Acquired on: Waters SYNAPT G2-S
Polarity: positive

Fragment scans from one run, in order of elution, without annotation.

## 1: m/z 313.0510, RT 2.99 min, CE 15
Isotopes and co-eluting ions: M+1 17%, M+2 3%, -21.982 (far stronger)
mz | int
129.1037 | 2.7
156.0693 | 2.2
161.0710 | 5.6
163.0819 | 2.1
174.9932 | 2.8
175.9958 | 2.1
181.0099 | 100.0
182.0055 | 3.5
182.0150 | 3.2
313.0526 | 4.7

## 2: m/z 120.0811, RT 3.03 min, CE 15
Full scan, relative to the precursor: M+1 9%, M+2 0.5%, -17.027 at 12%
mz | int
103.0552 | 100.0
104.0577 | 25.8
115.0507 | 7.4
118.0668 | 18.4
120.0827 | 21.6

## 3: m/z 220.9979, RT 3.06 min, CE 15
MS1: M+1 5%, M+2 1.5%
mz | int
103.0482 | 76.6
115.0534 | 82.0
121.0847 | 66.4
128.9088 | 84.6
134.8957 | 100.0
135.9188 | 79.2
150.9151 | 87.2
153.9079 | 64.1
167.0977 | 69.2
177.0303 | 97.4

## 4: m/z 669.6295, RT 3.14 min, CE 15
mz | int
120.0793 | 24.3
210.0512 | 30.1
347.0914 | 35.5
457.2179 | 23.9
501.5944 | 25.0
509.1433 | 100.0
612.2874 | 29.0
622.3693 | 27.9
654.7460 | 30.1
669.6287 | 35.5

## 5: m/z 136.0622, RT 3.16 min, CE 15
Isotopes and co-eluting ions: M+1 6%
mz | int
109.0518 | 3.6
110.0361 | 22.5
119.0358 | 100.0
119.1178 | 1.4
120.0384 | 10.9
136.0616 | 62.3

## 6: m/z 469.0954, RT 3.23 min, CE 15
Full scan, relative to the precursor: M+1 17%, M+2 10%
mz | int
152.0810 | 4.7
160.0443 | 4.0
174.9937 | 8.2
175.0036 | 12.9
175.1198 | 4.5
337.1078 | 6.2
373.9276 | 4.9
393.7231 | 4.2
425.7611 | 4.1
469.0939 | 100.0

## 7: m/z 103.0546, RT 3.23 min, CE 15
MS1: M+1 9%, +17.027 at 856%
mz | int
100.0917 | 9.3
103.0510 | 30.5
103.0545 | 100.0

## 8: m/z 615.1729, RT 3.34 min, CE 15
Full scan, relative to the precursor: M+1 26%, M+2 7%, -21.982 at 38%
mz | int
159.0279 | 18.7
232.0429 | 3.1
317.0819 | 11.8
317.0898 | 3.0
329.0503 | 4.8
453.1237 | 4.0
479.1367 | 22.2
481.1415 | 3.3
503.9366 | 3.4
615.1718 | 100.0

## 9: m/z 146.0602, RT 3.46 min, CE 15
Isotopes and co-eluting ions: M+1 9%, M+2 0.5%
mz | int
117.0579 | 54.3
118.0640 | 100.0
119.0690 | 9.1
119.1378 | 3.2
128.0556 | 5.2
131.0780 | 5.9
132.0683 | 3.9
134.0498 | 3.9
144.0765 | 5.9
146.0570 | 8.4

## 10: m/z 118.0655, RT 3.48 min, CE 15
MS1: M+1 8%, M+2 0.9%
mz | int
103.0486 | 7.4
103.0563 | 54.8
118.0670 | 100.0

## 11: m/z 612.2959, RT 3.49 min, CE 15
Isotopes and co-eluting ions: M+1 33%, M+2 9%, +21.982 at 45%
mz | int
127.0870 | 13.3
155.0833 | 15.5
177.0340 | 13.5
231.0428 | 43.6
238.1192 | 10.5
260.1231 | 30.7
335.1689 | 16.2
355.0676 | 14.4
355.0765 | 16.9
612.2954 | 100.0

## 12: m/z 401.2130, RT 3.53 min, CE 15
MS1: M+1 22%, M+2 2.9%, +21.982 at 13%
mz | int
112.0858 | 73.8
115.0877 | 46.3
140.0841 | 44.4
152.0702 | 43.6
175.1172 | 45.6
231.0406 | 43.6
286.1526 | 58.3
317.0886 | 54.4
358.1658 | 58.3
401.2166 | 100.0

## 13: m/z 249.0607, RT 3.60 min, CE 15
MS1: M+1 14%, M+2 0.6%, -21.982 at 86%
mz | int
119.0349 | 19.4
122.0719 | 3.9
132.9047 | 4.8
136.0615 | 100.0
137.0637 | 5.9
149.9052 | 5.2
162.0747 | 6.7
162.0802 | 3.5
178.0375 | 2.9
192.0509 | 3.0

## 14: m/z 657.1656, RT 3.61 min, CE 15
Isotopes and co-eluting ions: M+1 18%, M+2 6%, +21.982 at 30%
mz | int
130.0490 | 27.2
231.0420 | 34.9
232.0430 | 35.5
233.0379 | 24.8
249.0578 | 35.8
582.2233 | 100.0
583.2274 | 52.5
612.2247 | 18.6
612.2421 | 29.8
613.2369 | 22.7

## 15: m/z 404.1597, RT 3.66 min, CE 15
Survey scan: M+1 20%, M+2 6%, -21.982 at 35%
mz | int
148.0065 | 19.3
164.0009 | 25.4
165.0088 | 14.9
191.9964 | 31.8
192.0566 | 19.8
207.0799 | 31.0
301.0979 | 13.9
317.0921 | 100.0
318.0942 | 14.0
404.1600 | 9.8

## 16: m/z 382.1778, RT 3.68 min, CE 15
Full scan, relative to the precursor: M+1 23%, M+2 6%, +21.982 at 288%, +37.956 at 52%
mz | int
125.0165 | 5.5
126.0248 | 25.2
127.0317 | 6.4
128.0210 | 1.3
157.0673 | 2.9
170.0752 | 3.3
185.0980 | 100.0
186.1012 | 12.9
187.0945 | 5.0
338.1868 | 3.0

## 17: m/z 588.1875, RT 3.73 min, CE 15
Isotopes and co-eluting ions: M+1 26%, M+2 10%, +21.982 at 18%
mz | int
122.0723 | 35.7
123.0789 | 13.6
139.0976 | 9.4
283.1191 | 13.1
288.0622 | 11.1
300.1116 | 10.7
315.0934 | 39.4
459.1447 | 79.9
460.1477 | 15.6
588.1865 | 100.0

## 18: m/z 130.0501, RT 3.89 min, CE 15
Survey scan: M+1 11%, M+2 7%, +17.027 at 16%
mz | int
102.1526 | 67.6
103.0503 | 100.0

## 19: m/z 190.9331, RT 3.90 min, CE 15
mz | int
105.0729 | 93.1
106.0748 | 63.8
115.9630 | 68.9
124.0559 | 53.5
132.9039 | 46.6
133.0537 | 55.2
133.8972 | 100.0
135.0486 | 49.6
138.9651 | 46.5
168.9267 | 67.2

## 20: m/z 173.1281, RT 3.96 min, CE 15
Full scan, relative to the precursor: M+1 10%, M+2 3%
mz | int
102.0941 | 44.2
112.0500 | 47.6
113.9670 | 45.2
115.0530 | 69.0
117.0547 | 40.5
130.0640 | 100.0
130.9678 | 52.4
134.0700 | 88.0
156.9601 | 56.7
157.0847 | 38.1

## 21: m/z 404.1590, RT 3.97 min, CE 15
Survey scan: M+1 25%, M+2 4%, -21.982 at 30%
mz | int
136.0624 | 65.3
148.0076 | 44.8
164.0009 | 92.9
165.0101 | 31.8
192.0011 | 35.3
192.0564 | 65.4
220.9221 | 26.0
307.1504 | 40.3
317.0887 | 100.0
317.0967 | 74.9

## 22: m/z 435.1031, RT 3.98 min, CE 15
mz | int
158.0450 | 26.6
172.0851 | 37.4
252.1087 | 26.2
341.1268 | 100.0
359.1299 | 24.9
396.0959 | 92.6
403.0779 | 25.9
415.7137 | 29.0
421.0876 | 52.5
435.1018 | 50.8

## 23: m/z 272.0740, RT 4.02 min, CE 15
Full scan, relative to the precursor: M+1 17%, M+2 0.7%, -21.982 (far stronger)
mz | int
112.0201 | 69.8
112.9007 | 90.5
116.0726 | 63.5
133.0520 | 74.6
140.0717 | 95.2
151.8644 | 66.7
159.0675 | 71.4
161.0645 | 65.1
180.9352 | 77.8
203.0914 | 100.0

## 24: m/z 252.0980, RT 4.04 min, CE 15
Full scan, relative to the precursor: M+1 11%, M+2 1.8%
mz | int
118.9217 | 1.5
119.0356 | 11.8
120.0380 | 12.9
133.9475 | 1.5
136.0615 | 100.0
137.0644 | 84.4
138.0623 | 3.6
138.0696 | 2.8
156.0715 | 1.5
163.0826 | 1.5

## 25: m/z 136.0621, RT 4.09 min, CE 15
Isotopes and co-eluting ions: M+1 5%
mz | int
109.0766 | 67.3
119.0365 | 100.0
121.0295 | 41.8
122.0285 | 40.0

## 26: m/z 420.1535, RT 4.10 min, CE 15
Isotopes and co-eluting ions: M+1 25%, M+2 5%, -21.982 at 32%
mz | int
120.0436 | 9.0
136.0619 | 100.0
140.0165 | 9.8
198.0661 | 12.9
204.2454 | 14.3
214.0990 | 19.2
243.0879 | 16.4
333.0845 | 23.8
376.9684 | 11.2
401.9845 | 16.6

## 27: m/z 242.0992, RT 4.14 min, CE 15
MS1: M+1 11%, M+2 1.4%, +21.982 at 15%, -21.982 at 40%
mz | int
128.0010 | 52.2
130.0640 | 37.7
132.0777 | 28.2
156.8889 | 28.2
161.0259 | 37.7
170.0873 | 28.2
172.9412 | 41.9
211.8237 | 41.1
225.0950 | 33.4
242.0993 | 100.0

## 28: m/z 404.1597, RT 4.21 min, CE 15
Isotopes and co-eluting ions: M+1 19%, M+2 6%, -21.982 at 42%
mz | int
148.0063 | 20.7
164.0011 | 22.7
191.9963 | 27.3
192.0564 | 16.6
207.0797 | 31.4
251.0699 | 8.9
301.0977 | 16.1
317.0923 | 100.0
318.0949 | 14.4
404.1590 | 15.3

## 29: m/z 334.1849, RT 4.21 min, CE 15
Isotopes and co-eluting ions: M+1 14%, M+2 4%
mz | int
105.0372 | 5.6
109.0638 | 6.5
110.0693 | 9.7
123.0810 | 5.9
126.0248 | 26.9
137.0615 | 16.4
185.0975 | 100.0
204.1252 | 7.1
276.2100 | 5.5
334.1869 | 15.9

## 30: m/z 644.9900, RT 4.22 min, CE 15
mz | int
136.0596 | 90.2
273.1169 | 49.7
356.1466 | 43.8
368.7152 | 39.9
394.1701 | 47.7
407.1581 | 43.8
512.2651 | 39.9
533.6045 | 46.4
557.6161 | 39.2
644.9983 | 100.0
